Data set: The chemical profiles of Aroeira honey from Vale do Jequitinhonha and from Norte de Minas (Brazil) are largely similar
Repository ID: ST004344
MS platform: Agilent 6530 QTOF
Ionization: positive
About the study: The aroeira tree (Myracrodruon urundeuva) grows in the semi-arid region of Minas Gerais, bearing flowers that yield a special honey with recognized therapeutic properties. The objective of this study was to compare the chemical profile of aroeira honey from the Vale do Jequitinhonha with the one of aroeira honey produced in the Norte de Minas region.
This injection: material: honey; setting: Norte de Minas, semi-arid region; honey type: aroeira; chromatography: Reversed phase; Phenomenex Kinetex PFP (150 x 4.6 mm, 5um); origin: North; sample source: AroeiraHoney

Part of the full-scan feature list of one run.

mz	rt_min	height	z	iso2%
186.149	8.47	1.4e3	-	-
216.978	8.47	1.2e3	-	-
100.933	8.48	1.6e3	-	-
116.931	8.48	1.5e3	-	-
304.119	8.48	1.1e3	-	-
303.145	8.48	1.0e3	-	-
204.890	8.48	9.9e2	-	-
357.106	8.48	9.4e2	-	-
291.136	8.48	2.0e3	-	-
116.072	8.48	1.5e3	-	-
375.153	8.48	1.0e3	-	-
317.115	8.49	3.7e3	1	-
373.182	8.49	1.2e3	-	-
116.070	8.49	1.1e3	-	-
179.071	8.49	9.9e2	-	-
229.099	8.50	1.5e3	-	-
194.118	8.50	1.2e3	-	-
225.112	8.50	1.1e3	-	-
158.994	8.50	9.1e2	-	-
287.111	8.51	3.3e3	-	-
331.133	8.52	3.1e3	-	-
325.118	8.53	2.4e3	-	-
125.071	8.53	1.6e3	-	-
111.045	8.53	1.1e3	-	-
128.049	8.53	1.0e3	-	-
227.142	8.53	9.7e2	-	-
219.046	8.53	9.1e2	-	-
325.122	8.53	2.5e3	-	-
214.088	8.53	1.6e3	-	-
217.106	8.53	1.2e3	-	-
279.161	8.53	1.1e3	-	-
140.958	8.54	1.3e3	-	-
382.146	8.54	1.2e3	-	-
217.103	8.55	1.3e3	-	-
126.950	8.55	1.2e3	-	-
109.067	8.55	1.1e3	-	-
169.078	8.55	1.0e3	-	-
238.144	8.57	1.6e3	-	-
347.085	8.57	1.3e3	-	-
297.032	8.57	1.2e3	-	-
170.997	8.57	1.2e3	-	-
323.197	8.57	1.0e3	-	-
136.112	8.58	1.1e3	-	-
349.099	8.58	1.0e3	-	-
152.904	8.59	1.1e3	-	-
190.123	8.59	3.7e3	-	-
447.134	8.59	1.2e3	-	-
113.059	8.59	1.1e3	-	-
320.207	8.59	9.8e2	-	-
227.080	8.60	3.7e3	-	-
131.070	8.60	3.3e3	-	-
189.121	8.60	1.8e3	-	-
341.020	8.60	9.2e2	-	-
275.050	8.61	2.2e3	-	-
373.185	8.61	2.1e3	1	-
347.120	8.61	1.4e3	-	-
375.156	8.61	1.2e3	1	-
103.055	8.61	1.2e3	-	-
116.060	8.61	1.1e3	-	-
357.113	8.61	9.2e2	-	-
200.166	8.62	3.2e3	-	-
365.106	8.62	1.4e3	-	-
126.968	8.63	1.4e3	-	-
359.161	8.63	1.2e3	-	-
216.981	8.64	1.3e3	-	-
313.126	8.64	2.1e3	-	-
245.094	8.64	1.1e3	-	-
170.994	8.64	9.9e2	-	-
121.087	8.65	9.5e2	-	-
353.121	8.66	2.2e3	-	-
431.180	8.66	1.0e3	-	-
280.148	8.66	9.8e2	-	-
280.192	8.66	9.2e2	-	-
111.046	8.67	1.1e3	-	-
405.166	8.68	1.8e3	-	-
332.138	8.68	1.4e3	-	-
122.057	8.68	1.1e3	-	-
149.096	8.69	1.4e3	-	-
116.931	8.69	1.4e3	-	-
139.076	8.69	1.2e3	-	-
127.073	8.69	1.2e3	-	-
207.139	8.69	1.5e3	-	-
178.087	8.69	1.3e3	-	-
247.130	8.69	1.1e3	-	-
382.150	8.69	1.0e3	-	-
325.142	8.69	9.6e2	-	-
391.285	8.70	1.7e3	-	-
134.893	8.70	1.3e3	-	-
150.115	8.70	1.2e3	-	-
365.110	8.70	1.2e3	-	-
256.108	8.71	1.8e3	-	-
189.127	8.71	1.3e3	-	-
162.112	8.71	1.1e3	-	-
261.129	8.71	1.0e3	-	-
141.958	8.71	1.0e3	-	-
134.941	8.71	9.9e2	-	-
347.090	8.72	1.2e3	-	-
441.295	8.72	1.1e3	-	-
267.066	8.73	1.2e3	-	-
306.095	8.73	9.5e2	-	-
259.109	8.74	3.1e3	-	-
128.952	8.74	2.8e3	-	-
149.060	8.74	2.1e3	-	-
347.124	8.74	1.8e3	-	-
158.060	8.74	1.4e3	-	-
329.168	8.74	1.4e3	-	-
229.070	8.74	1.2e3	-	-
273.184	8.74	9.8e2	-	-
373.184	8.75	2.0e3	-	-
211.085	8.75	1.2e3	-	-
347.086	8.75	1.4e3	-	-
303.148	8.75	1.0e3	-	-
271.109	8.75	1.0e3	-	-
158.154	8.75	9.3e2	-	-
265.026	8.76	1.0e3	-	-
279.157	8.77	1.2e3	-	-
349.100	8.77	9.8e2	-	-
155.155	8.78	3.3e3	-	-
499.144	8.78	1.9e3	1	-
105.035	8.78	1.3e3	-	-
317.116	8.79	1.9e3	-	-
138.965	8.79	1.3e3	-	-
119.084	8.79	9.6e2	-	-
322.201	8.80	1.7e3	-	-
266.129	8.80	1.6e3	-	-
104.108	8.80	1.1e3	-	-
347.194	8.80	1.1e3	-	-
222.149	8.80	9.6e2	-	-
123.099	8.80	1.7e3	-	-
287.111	8.80	1.5e3	-	-
313.176	8.80	1.1e3	-	-
166.960	8.80	9.8e2	-	-
228.161	8.80	9.6e2	-	-
132.102	8.80	9.2e2	-	-
151.112	8.82	1.0e3	-	-
209.116	8.83	1.7e3	-	-
376.197	8.83	1.1e3	-	-
333.145	8.83	9.6e2	-	-
223.063	8.83	9.4e2	-	-
372.173	8.84	2.8e3	-	-
469.169	8.84	2.7e3	-	-
123.116	8.84	1.0e3	-	-
329.174	8.85	2.5e3	-	-
217.106	8.85	1.2e3	-	-
353.305	8.85	1.1e3	-	-
363.114	8.85	9.5e2	-	-
297.241	8.86	1.8e3	-	-
425.147	8.86	1.5e3	-	-
359.131	8.86	1.4e3	-	-
311.147	8.86	1.3e3	-	-
147.983	8.86	1.3e3	-	-
345.044	8.86	1.2e3	-	-
285.001	8.86	9.4e2	-	-
121.064	8.86	3.6e3	-	-
264.981	8.86	2.3e3	-	-
355.102	8.86	2.0e3	-	-
329.168	8.86	1.7e3	-	-
403.072	8.86	1.7e3	-	-
105.040	8.86	1.5e3	-	-
265.142	8.86	1.4e3	-	-
369.082	8.86	1.2e3	-	-
152.984	8.86	1.2e3	-	-
159.042	8.87	2.8e3	-	-
205.034	8.87	2.8e3	-	-
393.297	8.87	2.1e3	1	-
254.952	8.87	1.9e3	-	-
345.149	8.87	1.8e3	-	-
253.031	8.87	1.5e3	-	-
425.052	8.87	1.5e3	-	-
414.269	8.87	1.5e3	-	-
365.111	8.87	1.4e3	-	-
207.033	8.87	1.4e3	-	-
567.117	8.87	1.4e3	-	-
321.095	8.87	1.3e3	-	-
607.109	8.87	1.2e3	-	-
240.976	8.87	1.1e3	-	-
278.972	8.87	1.1e3	-	-
225.000	8.87	1.0e3	-	-
201.123	8.87	9.6e2	-	-
210.962	8.87	9.2e2	-	-
184.028	8.88	3.3e3	-	-
238.981	8.88	2.9e3	-	-
135.044	8.88	2.7e3	-	-
178.088	8.88	2.3e3	-	-
315.158	8.88	1.7e3	-	-
365.107	8.88	1.5e3	-	-
225.037	8.88	1.5e3	-	-
399.128	8.88	1.4e3	-	-
136.052	8.88	1.1e3	-	-
128.072	8.88	1.1e3	-	-
351.102	8.88	1.1e3	-	-
150.112	8.88	1.1e3	-	-
136.111	8.88	1.0e3	-	-
290.158	8.88	9.5e2	-	-
431.069	8.88	9.2e2	-	-
208.990	8.89	3.0e3	-	-
300.979	8.89	2.4e3	-	-
236.985	8.89	2.1e3	-	-
118.981	8.89	2.1e3	-	-
373.183	8.89	2.0e3	-	-
